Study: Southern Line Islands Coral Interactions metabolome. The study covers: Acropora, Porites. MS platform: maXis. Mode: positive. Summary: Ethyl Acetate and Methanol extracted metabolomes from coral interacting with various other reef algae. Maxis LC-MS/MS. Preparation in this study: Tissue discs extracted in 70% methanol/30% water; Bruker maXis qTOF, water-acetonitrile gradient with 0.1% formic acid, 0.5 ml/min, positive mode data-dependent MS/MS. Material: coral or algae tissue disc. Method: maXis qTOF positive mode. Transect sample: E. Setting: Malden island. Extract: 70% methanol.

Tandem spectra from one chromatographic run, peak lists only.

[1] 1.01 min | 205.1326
above 30% of base peak: 106.9630,120.9469,124.9656,128.9550,136.9821,156.9759,158.0050,166.9622,174.9749,178.9324.

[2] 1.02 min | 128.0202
above 30% of base peak: 97.0010. 5-30%: 118.6965,124.5766.

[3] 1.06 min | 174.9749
above 30% of base peak: 120.9559,138.9486,174.9738. 5-30%: 94.8977,100.1369,106.9941,122.9516,128.0212,137.9040,139.9496.

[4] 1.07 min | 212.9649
above 30% of base peak: 104.9698,131.0042,132.0908,133.9547,133.9777,138.9624,152.9600,156.9712,186.9353,204.8991.

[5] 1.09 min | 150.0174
above 30% of base peak: 109.0667,116.9294,120.9361,130.9471,134.9446,147.9699.

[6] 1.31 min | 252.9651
above 30% of base peak: 196.9212,198.9267,216.9323,234.9458,252.9625. 5-30%: 154.9354,173.9256,174.9403,178.9245,200.9368.

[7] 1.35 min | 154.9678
above 30% of base peak: 88.9542,112.0761,115.9657,122.0219,125.9957,133.9796,134.9418,137.9295,140.9731,142.9805.

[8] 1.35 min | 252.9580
above 30% of base peak: 123.0839,167.9177,180.9214,193.9191,198.9292,200.9279,216.9282,216.9497,218.9315,234.9508.

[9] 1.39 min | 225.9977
above 30% of base peak: 98.9653,101.9577,116.9682,134.9389,138.9600,139.9636,148.9618,154.9702,168.8864,192.9587.

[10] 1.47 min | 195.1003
above 30% of base peak: 94.9054,109.9603,120.9537,138.9494,155.9057,156.9597,168.0624,174.9717. 5-30%: 102.9466,163.0153.

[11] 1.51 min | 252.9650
above 30% of base peak: 97.0129,106.9981,135.1528,171.0270,175.0641,198.9273,215.9381,216.9373,234.9468,240.9293.

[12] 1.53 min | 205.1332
above 30% of base peak: 113.9613,115.0602,116.9445,117.0603,131.0564,138.9632,150.9651,156.9709,166.9645,174.9833.

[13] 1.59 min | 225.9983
above 30% of base peak: 116.9273,116.9510,122.9714,138.9600,151.0068,166.9572,171.0556,179.9751,185.9189,210.8994.

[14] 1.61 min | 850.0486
above 30% of base peak: 319.2423,629.1641,670.2614,703.3330,808.0005,808.6499. 5-30%: 638.7404,668.9584,695.7266,809.0631.

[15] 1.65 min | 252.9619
above 30% of base peak: 156.9704,160.9837,182.9722,194.9072,198.9295,200.9299,216.9410,217.1243,234.9462,236.9545.

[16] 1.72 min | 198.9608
above 30% of base peak: 112.9735,116.9295,134.9401,138.9541,140.9567,150.1204,156.9601,156.9766,175.9730,176.9758.

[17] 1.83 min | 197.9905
above 30% of base peak: 49.0126,138.9577,140.9606,156.9632,158.9597,174.9726. 5-30%: 118.9287,125.9555,134.9400,138.0255.

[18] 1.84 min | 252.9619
above 30% of base peak: 127.0771,130.8925,198.9288,199.9352,200.9225,222.9461,234.9532,235.9445. 5-30%: 201.9270,220.9950.

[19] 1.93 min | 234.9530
above 30% of base peak: 113.9656,116.9661,138.9639,140.9561,144.9472,150.9653,174.9877,182.8999,191.9454,198.9251.

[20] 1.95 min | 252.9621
above 30% of base peak: 198.9337,216.9398,234.9526,236.9453. 5-30%: 183.9081,197.9281,208.9933,211.1337,216.9719,236.9025.

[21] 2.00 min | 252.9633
above 30% of base peak: 112.9185,129.9584,198.9286,199.9142,205.9060,212.9160,216.9405,234.9500. 5-30%: 169.9668,184.8702.

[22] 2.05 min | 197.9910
above 30% of base peak: 87.9398,96.9443,138.9496,139.9542,140.9543,156.9631,162.9543,174.9764,175.9711,192.9780.

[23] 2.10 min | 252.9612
above 30% of base peak: 138.9601,183.9081,198.9312,199.9278,216.9393,234.9498,236.9481. 5-30%: 105.0718,127.0054,191.9456.

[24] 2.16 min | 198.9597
above 30% of base peak: 120.9494,138.9539,156.9621,158.9700,169.8968,174.9745,174.9985,175.9767,179.1326. 5-30%: 121.9518.

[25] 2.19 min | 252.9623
above 30% of base peak: 198.9285,216.9413,234.9542. 5-30%: 66.8864,105.0678,152.9552,187.8673,196.8992,200.9216,236.9395.

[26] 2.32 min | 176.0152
above 30% of base peak: 45.9548,88.9507,88.9788,116.9706,120.9494,138.9552,139.9613,140.9628,154.9109,156.9634.

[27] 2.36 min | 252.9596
above 30% of base peak: 198.9338,234.9478. 5-30%: 102.9729,117.9368,165.9277,180.9216,197.9281,203.9344,235.9354,236.9515.

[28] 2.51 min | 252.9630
above 30% of base peak: 116.9359,198.9297,234.9514. 5-30%: 116.0595,156.9735,198.7689,199.9147,200.9182,216.9350,239.9386.

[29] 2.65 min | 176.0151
above 30% of base peak: 96.9443,110.0145,116.9919,122.9484,124.9735,138.9494,139.9520,142.9771,156.9637,158.9664.

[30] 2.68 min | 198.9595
above 30% of base peak: 116.9338,120.9493,122.9559,135.0071,138.9515,140.9582,156.9605,174.9738,175.9686,176.9892.

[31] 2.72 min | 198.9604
above 30% of base peak: 101.9534,116.9768,120.9561,121.9582,122.9515,134.9492,138.9560,150.9677,156.9607,174.9740.

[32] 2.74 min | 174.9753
above 30% of base peak: 91.0538,97.9738,122.9531,138.9545,139.0092,142.9770,150.9529,154.9874,156.9618,174.9721.

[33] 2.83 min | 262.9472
above 30% of base peak: 136.9263,149.0225,195.9198,209.9841,216.9417,223.9397,225.9008,234.9453,235.9501,252.9635.

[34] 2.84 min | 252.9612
above 30% of base peak: 133.9061,161.0920,170.9019,184.0832,198.9219,200.9109,216.9435,218.9284,234.9518,235.9381.

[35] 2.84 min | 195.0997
above 30% of base peak: 100.9570,138.9479,138.9645,156.9592,156.9809,158.9696,173.0735,174.9742,176.9280. 5-30%: 140.9541.

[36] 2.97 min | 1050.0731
above 30% of base peak: 107.9680,129.0513,786.8115,877.9395. 5-30%: 750.7510,814.6207,825.5696,859.6133,944.9673,1048.0848.

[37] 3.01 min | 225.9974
above 30% of base peak: 116.9716,120.9530,138.9617,156.9769,169.9745,173.9310,174.9788,181.0661,184.9669,186.9706.

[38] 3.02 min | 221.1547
above 30% of base peak: 86.9497,90.9210,107.0846,116.9347,154.9156,184.9513,191.0008,196.9325. 5-30%: 172.9402.

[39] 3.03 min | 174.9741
above 30% of base peak: 55.0510,138.9511,156.9636. 5-30%: 120.9395,120.9581,121.9539,125.0793,157.9602,158.9599,174.9723.

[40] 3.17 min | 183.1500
above 30% of base peak: 97.9590,98.9614,101.9493,120.9557,138.9622,142.0788,148.9787,154.9601,156.9510,156.9749.

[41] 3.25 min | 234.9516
above 30% of base peak: 105.0696,121.9516,137.9810,160.9104,170.9645,179.1110,193.9469,203.9257,216.9542,234.9530.

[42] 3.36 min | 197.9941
above 30% of base peak: 120.9513,132.0678,138.9491,140.9621,141.9722,156.9629,158.9686,162.9390,175.9676,176.9918.

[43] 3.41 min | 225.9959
above 30% of base peak: 84.9422,120.9559,126.9700,128.9754,138.9642,156.9725,168.9743,174.9844,184.9702,200.9777.

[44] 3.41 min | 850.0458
above 30% of base peak: 165.9199,606.6247,658.7024,673.7335,704.6213,724.6902,731.5807,808.0129,808.9496,850.0510.

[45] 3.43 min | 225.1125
above 30% of base peak: 101.9512,101.9856,123.0796,124.1217,138.9609,148.9509,156.9711,167.9695,175.9818,191.9399.

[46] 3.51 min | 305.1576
above 30% of base peak: 207.0500,230.9337,305.1593. 5-30%: 128.9779,139.0719,187.0688,197.1227,233.8796,268.0638,269.2382.

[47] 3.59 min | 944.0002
above 30% of base peak: 779.3816,944.0028. 5-30%: 195.1045,692.6118,729.4830,730.2787,792.6338,796.3138.

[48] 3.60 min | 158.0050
above 30% of base peak: 106.9611,116.9314,131.0702,133.9777,143.0675. 5-30%: 111.9561.

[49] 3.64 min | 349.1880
above 30% of base peak: 349.1838. 5-30%: 111.1028,120.0826,152.0727,214.8954,233.8946,259.9180,271.9029,279.8897,306.8685.

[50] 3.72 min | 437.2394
above 30% of base peak: 135.0442,334.2802,350.8857,385.4683,437.2377. 5-30%: 185.1058,210.9459,316.8361,348.9389,359.3281.

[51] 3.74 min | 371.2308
above 30% of base peak: 99.0484,127.0367,136.0730,172.0880,203.0343,234.9947,263.1204,287.8807,308.9079,336.8686.

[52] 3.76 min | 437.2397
above 30% of base peak: 437.2360. 5-30%: 213.1599,216.0346,261.0067,294.3666,300.8318,341.2442,346.1628,367.0158,376.9152.

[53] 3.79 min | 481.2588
above 30% of base peak: 229.0137,315.0142,325.1084,349.8611,356.1884,363.9645,393.8600,400.8146,456.0209,481.2577.

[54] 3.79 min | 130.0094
above 30% of base peak: 90.5097,116.9343. 5-30%: 81.0193.

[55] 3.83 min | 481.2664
above 30% of base peak: 481.2612. 5-30%: 164.0716,172.1141,289.1620,327.3514,334.8734,335.9341,356.8609,435.2415,479.2648.

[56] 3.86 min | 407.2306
above 30% of base peak: 170.0603,216.0612,267.0969,270.1305,323.2271,343.9006,347.2379,359.2564,393.0863,405.1738.

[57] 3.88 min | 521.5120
above 30% of base peak: 110.0752,134.0884,306.1125,382.9325,393.8008,401.0299,412.8536,417.4808,459.0222,467.3707.

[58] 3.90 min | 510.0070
above 30% of base peak: 187.0359,389.3973,413.1527,423.9100,426.3226,444.3404,444.9825,456.8498,467.8826,471.5318.

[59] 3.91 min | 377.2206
above 30% of base peak: 130.0832,181.0206,185.1192,185.9081,212.1064,234.8575,262.9138,313.9128,315.3850,318.8868.

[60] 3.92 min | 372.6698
above 30% of base peak: 122.0592,124.0749,291.0670,305.1414,311.1505,312.1484,313.1655,346.8999,348.2283,361.1710.

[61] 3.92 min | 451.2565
above 30% of base peak: 184.0996,199.0074,280.0060,284.8694,294.9542,332.1725,335.3796,349.1760,382.3324,449.2496.

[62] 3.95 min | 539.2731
above 30% of base peak: 124.0795,250.9069,374.3537,374.8160,377.9088,378.3306,388.8984,405.0249,442.9441,537.2858.

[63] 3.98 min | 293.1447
above 30% of base peak: 132.1044,189.9158,194.9072,222.9937,232.9306,242.1263,246.9379,251.8916,271.1281,278.1044.

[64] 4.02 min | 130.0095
above 30% of base peak: 93.0685,116.9350,126.9649. 5-30%: 97.4210.

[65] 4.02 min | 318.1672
above 30% of base peak: 205.1318,212.1527,213.9393,270.9223,286.1406,295.0157. 5-30%: 124.0795,149.0565,261.9368,299.1322.

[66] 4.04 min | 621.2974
above 30% of base peak: 426.1973,621.2971. 5-30%: 128.0663,133.0900,197.0247,290.1534,316.9458,403.9046,427.2556,434.8098.

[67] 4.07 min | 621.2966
above 30% of base peak: 125.0214,204.0708,337.1354,342.3631,349.9727,426.1744,426.2050,466.1580,484.7400,541.8541.

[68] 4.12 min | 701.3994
above 30% of base peak: 701.3899. 5-30%: 223.1485,265.1747,275.9383,439.0202,561.1620,576.2934,586.7225,608.8629,623.3323.

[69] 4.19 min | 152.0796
above 30% of base peak: 109.9584,111.0484,113.9658,128.0214,129.0209,134.9435,134.9749. 5-30%: 133.9318.

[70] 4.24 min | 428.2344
above 30% of base peak: 119.8334,131.8324,177.1110,226.9581,227.0691,270.2219,319.2168,328.8728,369.2040,408.8475.

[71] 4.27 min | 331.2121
above 30% of base peak: 331.2077. 5-30%: 45.0245,109.0691,171.9445,186.0981,204.9019,209.9554,295.9020,307.2661,329.1968.

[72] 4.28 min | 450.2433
above 30% of base peak: 450.2424. 5-30%: 133.0831,210.1083,316.1702,342.7130,356.1995,363.9948,375.9770,447.2362,447.7410.

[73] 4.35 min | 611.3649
above 30% of base peak: 151.8103,256.9618,392.8340,475.3823,488.2964,516.9263,535.2313,538.6810,568.7597,611.3666.

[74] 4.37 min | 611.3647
above 30% of base peak: 122.0617,158.0979,345.9003,449.3557,459.8329,471.0094,484.7315,502.7568,518.9871,532.7766.

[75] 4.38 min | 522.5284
above 30% of base peak: 187.0551,195.0408,246.1194,334.9428,395.4852,424.9929,431.2235,451.4846,480.4947,498.4758.

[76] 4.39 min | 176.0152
above 30% of base peak: 104.9454,114.9560,116.9716,120.9451,121.9848,136.9755,138.9514,147.1241,156.9612,160.1139.

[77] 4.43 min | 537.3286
above 30% of base peak: 537.3254. 5-30%: 120.0646,212.9162,272.1659,359.0718,376.9893,378.9240,390.3685,422.7681,441.4133.

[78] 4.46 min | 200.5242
above 30% of base peak: 105.0739,106.9900,119.0873,140.9588,143.0939,155.9754,158.9631,159.9729,160.9510,176.9724.

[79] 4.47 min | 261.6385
above 30% of base peak: 113.9849,115.9717,136.9274,143.0320,161.0874,164.9703,182.9351,211.9559,244.9325,254.9907.

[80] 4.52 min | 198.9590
above 30% of base peak: 106.9910,116.9318,116.9747,122.9495,138.9544,140.9574,156.9690,173.0923,174.9746,175.0034.

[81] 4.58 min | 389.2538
above 30% of base peak: 389.2507. 5-30%: 149.0240,159.0351,199.1312,242.9975,274.1755,280.9163,319.8580,323.9001,328.8693.

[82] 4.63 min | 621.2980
above 30% of base peak: 107.9700,138.0956,386.8641,398.1332,408.8433,480.7822,500.2395,500.2667,603.2960,621.2936.

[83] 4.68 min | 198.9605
above 30% of base peak: 106.9941,132.9958,134.9562,138.9606,140.9606,144.9640,156.9659,174.9700,177.9888. 5-30%: 158.9655.

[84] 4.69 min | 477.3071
above 30% of base peak: 259.0267,296.2034,300.8250,328.8872,338.8258,346.9002,392.8335,407.8505,475.2603,477.3083.

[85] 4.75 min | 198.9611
above 30% of base peak: 70.0480,116.9295,120.9525,138.9527,140.9543,141.9651,148.9497,156.9670,158.9701,174.9773.

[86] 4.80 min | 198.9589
above 30% of base peak: 116.9795,128.0595,138.9608,140.9591,141.9557,156.9614,170.9672,174.9713,175.9741,176.9839.

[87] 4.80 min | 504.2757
above 30% of base peak: 139.1102,156.1344,243.1495,247.1320,299.8903,352.8792,408.9120,425.8547,501.8065,502.3104.

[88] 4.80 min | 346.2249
above 30% of base peak: 137.1128,161.0595,161.0974,174.0886,200.1548,230.1376,244.9373,257.1978,274.9109,287.9382.

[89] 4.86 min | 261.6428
above 30% of base peak: 152.9562,155.0023,159.1178,162.9389,197.1335,200.9297,208.0992,217.1711,234.9488,242.9879.

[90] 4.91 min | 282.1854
above 30% of base peak: 184.1144,282.1888. 5-30%: 152.9995,165.9765,170.9621,185.1166,212.1465,216.9427,224.1634,260.9041.

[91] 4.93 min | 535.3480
above 30% of base peak: 409.0814,433.9516,453.2034,535.3436. 5-30%: 257.1246,321.0304,384.0162,395.2360,418.7834,457.2290.

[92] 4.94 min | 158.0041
above 30% of base peak: 98.0410,116.9768,118.9831,120.9407,124.9726,133.9796,134.9494,138.9672. 5-30%: 106.9633,109.9813.

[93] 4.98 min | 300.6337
above 30% of base peak: 91.0537,128.0795,179.1427,212.9214,226.1698,243.1025,244.1271,253.1278,262.1469,284.1440.

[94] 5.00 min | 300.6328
above 30% of base peak: 142.0905,190.1460,201.1299,211.1072,216.1045,227.0926,235.1133,240.8918,242.9939,251.8975.

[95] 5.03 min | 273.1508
above 30% of base peak: 95.1033,107.0847,163.0789,177.0686,213.1279,222.1386,225.0193,226.1044,234.9429,235.9935.

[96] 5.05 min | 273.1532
above 30% of base peak: 152.0629,159.1255,189.0803,197.0956,214.9334,216.1021,217.1097,222.1357,244.2432,253.1360.

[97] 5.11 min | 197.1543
above 30% of base peak: 106.9920,116.9725,120.9573,121.0302,122.9493,134.9446,155.8957,156.9663,157.9576,174.9691.

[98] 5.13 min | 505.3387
above 30% of base peak: 505.3358. below 5%: 149.1004,240.1453,247.1007,278.9748,294.8997,359.8751,418.0583,444.8398,487.2453.

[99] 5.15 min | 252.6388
above 30% of base peak: 105.0697,128.0550,135.1205,186.9408,187.0632,199.9353,216.9338,233.1465,234.9490,236.9546.

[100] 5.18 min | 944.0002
above 30% of base peak: 315.2083,466.3053,943.9974. 5-30%: 104.1090,349.2172,467.3618,513.7495,750.6147,881.5465,940.8116.
